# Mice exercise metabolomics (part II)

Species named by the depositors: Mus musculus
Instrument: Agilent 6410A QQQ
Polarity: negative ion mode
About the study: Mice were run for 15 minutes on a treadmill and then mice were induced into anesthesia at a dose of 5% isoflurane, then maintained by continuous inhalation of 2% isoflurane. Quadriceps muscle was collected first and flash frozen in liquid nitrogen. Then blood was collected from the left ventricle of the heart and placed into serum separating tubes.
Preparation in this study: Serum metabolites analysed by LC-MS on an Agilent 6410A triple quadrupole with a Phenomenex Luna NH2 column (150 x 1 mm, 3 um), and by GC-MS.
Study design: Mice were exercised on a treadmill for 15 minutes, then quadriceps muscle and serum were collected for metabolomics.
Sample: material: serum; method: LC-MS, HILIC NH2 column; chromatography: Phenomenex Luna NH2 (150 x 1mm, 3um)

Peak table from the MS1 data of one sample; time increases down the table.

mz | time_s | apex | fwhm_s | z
162.843 | 495 | 7.9e2 | 9 | -
174.957 | 495 | 6.7e2 | 44 | -
135.974 | 496 | 8.2e2 | 17 | -
230.987 | 497 | 1.6e3 | 100 | -
233.924 | 497 | 9.0e2 | 23 | -
225.079 | 498 | 8.1e2 | 14 | -
347.091 | 498 | 7.4e2 | 64 | -
544.965 | 499 | 8.4e2 | 96 | -
314.903 | 499 | 6.5e2 | 7 | -
345.089 | 500 | 1.1e3 | 27 | -
262.063 | 500 | 6.9e2 | 26 | -
287.913 | 500 | 6.7e2 | 21 | -
271.160 | 501 | 1.1e3 | 7 | -
199.171 | 501 | 9.7e2 | 42 | -
284.269 | 501 | 8.9e2 | 70 | -
195.812 | 502 | 2.1e3 | 27 | -
160.843 | 502 | 9.4e2 | 28 | -
430.970 | 502 | 8.8e2 | 8 | -
744.946 | 503 | 8.2e2 | 12 | -
177.042 | 504 | 1.2e3 | 66 | -
314.907 | 504 | 8.0e2 | 8 | -
234.003 | 504 | 7.0e2 | 29 | -
331.104 | 504 | 6.6e2 | 4 | -
161.010 | 505 | 8.7e2 | 14 | -
327.024 | 506 | 6.5e2 | 7 | -
214.147 | 507 | 1.5e3 | 12 | -
160.844 | 507 | 1.1e3 | 19 | -
195.814 | 508 | 1.9e3 | 4 | -
430.975 | 508 | 7.2e2 | 29 | -
331.100 | 509 | 7.7e2 | 5 | -
211.065 | 509 | 7.4e2 | 8 | -
256.239 | 510 | 1.5e3 | 5 | -
259.920 | 510 | 7.3e2 | 7 | -
241.218 | 511 | 9.9e2 | 42 | -
250.983 | 511 | 6.8e2 | 9 | -
330.978 | 512 | 1.1e3 | 13 | -
339.035 | 513 | 1.2e3 | 61 | -
280.982 | 513 | 9.0e2 | 12 | -
125.044 | 515 | 1.8e3 | 66 | -
325.020 | 515 | 1.4e3 | 50 | -
235.182 | 515 | 1.2e3 | 14 | -
233.925 | 515 | 8.2e2 | 24 | -
341.037 | 515 | 6.6e2 | 12 | -
256.236 | 516 | 1.4e3 | 15 | -
794.948 | 517 | 7.3e2 | 41 | -
248.045 | 518 | 2.0e3 | 74 | -
417.073 | 518 | 1.4e3 | 72 | -
394.978 | 518 | 9.0e2 | 35 | -
329.097 | 519 | 8.9e2 | 17 | -
227.200 | 520 | 1.0e3 | 12 | -
330.082 | 520 | 8.5e2 | 27 | -
159.844 | 520 | 6.9e2 | 17 | -
136.936 | 521 | 9.3e2 | 58 | -
135.971 | 521 | 7.4e2 | 16 | -
280.984 | 522 | 1.2e3 | 72 | -
162.840 | 522 | 1.1e3 | 70 | -
331.105 | 522 | 7.9e2 | 11 | -
232.999 | 523 | 6.7e2 | 15 | -
161.011 | 524 | 1.1e3 | 20 | -
262.058 | 524 | 8.1e2 | 9 | -
271.159 | 525 | 1.2e3 | 25 | -
235.186 | 526 | 9.9e2 | 5 | -
330.976 | 527 | 1.1e3 | 15 | -
227.201 | 528 | 1.3e3 | 9 | -
347.088 | 529 | 7.1e2 | 9 | -
233.924 | 530 | 8.1e2 | 15 | -
159.848 | 530 | 7.6e2 | 14 | -
250.043 | 531 | 1.0e3 | 23 | -
344.982 | 531 | 7.3e2 | 10 | -
211.062 | 531 | 7.0e2 | 6 | -
225.081 | 532 | 7.3e2 | 11 | -
334.149 | 533 | 9.6e2 | 6 | -
271.160 | 534 | 9.2e2 | 9 | -
276.056 | 534 | 7.8e2 | 17 | -
331.099 | 534 | 7.8e2 | 11 | -
161.012 | 534 | 7.0e2 | 22 | -
176.046 | 535 | 1.9e3 | 52 | -
380.977 | 535 | 7.8e2 | 39 | -
257.928 | 535 | 7.6e2 | 20 | -
194.988 | 535 | 7.0e2 | 30 | -
388.133 | 535 | 6.5e2 | 12 | -
185.155 | 536 | 7.0e2 | 29 | -
256.235 | 538 | 1.3e3 | 25 | -
288.069 | 538 | 8.2e2 | 74 | -
314.904 | 538 | 7.9e2 | 10 | -
227.105 | 540 | 1.4e3 | 11 | -
314.909 | 540 | 9.6e2 | 21 | -
284.267 | 540 | 7.5e2 | 20 | -
171.140 | 541 | 1.7e3 | 137 | -
334.150 | 541 | 8.4e2 | 18 | -
234.925 | 543 | 9.7e2 | 22 | -
136.897 | 543 | 9.2e2 | 12 | -
130.994 | 544 | 1.5e3 | 177 | -
855.979 | 545 | 7.5e2 | 87 | -
235.182 | 546 | 1.0e3 | 53 | -
276.052 | 547 | 9.1e2 | 13 | -
125.046 | 548 | 1.4e3 | 7 | -
394.975 | 548 | 7.9e2 | 61 | -
250.044 | 548 | 7.7e2 | 9 | -
129.093 | 550 | 9.7e2 | 30 | -
